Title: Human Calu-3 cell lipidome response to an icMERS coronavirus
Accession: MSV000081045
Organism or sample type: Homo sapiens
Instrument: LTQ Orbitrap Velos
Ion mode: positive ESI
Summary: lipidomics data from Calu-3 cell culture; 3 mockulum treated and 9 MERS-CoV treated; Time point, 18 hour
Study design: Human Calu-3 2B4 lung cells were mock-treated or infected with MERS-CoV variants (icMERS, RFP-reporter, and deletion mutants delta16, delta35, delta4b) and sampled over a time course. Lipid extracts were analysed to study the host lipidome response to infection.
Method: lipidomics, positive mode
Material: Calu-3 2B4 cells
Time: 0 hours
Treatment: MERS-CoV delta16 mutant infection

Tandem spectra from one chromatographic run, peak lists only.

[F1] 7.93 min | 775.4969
399.2189	100
400.2181	58
398.2303	55

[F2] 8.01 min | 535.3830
142.1223	100
160.1328	92
376.2583	23

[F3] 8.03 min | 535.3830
517.4390	100
376.2589	82
160.0131	15
142.0066	9
516.7948	6

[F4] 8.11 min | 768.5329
393.2839	100
751.5549	79
376.3399	50
670.7130	19
651.8394	11
706.2961	10
465.4386	8
683.0692	8
398.3320	6
681.4661	6
495.5226	6
415.3320	5
485.2777	5
679.1271	5

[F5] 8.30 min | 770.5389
753.5853	100
752.6962	86
685.4189	82
686.2955	70
672.5006	64
487.4478	61
669.9999	45
689.3187	45
691.2703	43
710.9080	41
629.8176	40
682.4316	37
377.3162	33
589.2458	33
505.4198	27
711.7571	26
727.0143	26
694.0026	25
431.3499	24
432.2685	24
395.3263	23
652.8915	23

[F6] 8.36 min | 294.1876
209.0957	100
210.0868	80
275.1788	31
276.1665	28
211.0337	14
219.1619	7
277.2598	5
192.1291	4

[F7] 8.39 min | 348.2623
348.2628	100
264.1333	53
306.1802	20
292.2008	8
128.9534	3
199.1681	3
222.1225	2

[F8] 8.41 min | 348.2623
264.1016	100
306.1539	43
292.1487	26
330.2559	12
199.2099	11
265.0894	11
320.3001	8
138.0982	5
331.3090	5
136.0495	5
288.2400	5

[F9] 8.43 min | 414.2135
414.2135	100
301.1394	1
103.0749	1
328.8273	1
247.0908	1
347.7403	1
91.1071	1
125.8422	1
214.0046	1
128.9524	1
135.0620	1
213.1699	1

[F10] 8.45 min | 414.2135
396.3800	100
397.3333	66
330.2847	25
337.3365	23
340.2242	22
356.1957	22
328.9404	22
195.2249	19
351.2220	15
379.2813	15
354.1809	14
119.0753	14
369.2088	13
357.1111	13
301.2443	13
358.3488	13
247.0888	13
370.9750	13
387.8358	13
406.3327	11
256.2223	11
295.2133	11

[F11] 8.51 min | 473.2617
374.3407	100
455.3662	90
376.2830	47
413.1960	45
456.2780	44
417.2605	41
370.9730	26
399.2586	24
437.2968	24
429.6777	21
386.1129	17
431.1914	17
414.2860	17
361.2025	17
428.6845	16
415.1617	16
394.9887	16
98.0408	14
283.0555	14
454.3761	14
325.2430	13
341.2489	12

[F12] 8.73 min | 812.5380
627.6078	100
207.9183	16
725.6833	15
605.6625	12
714.6830	7
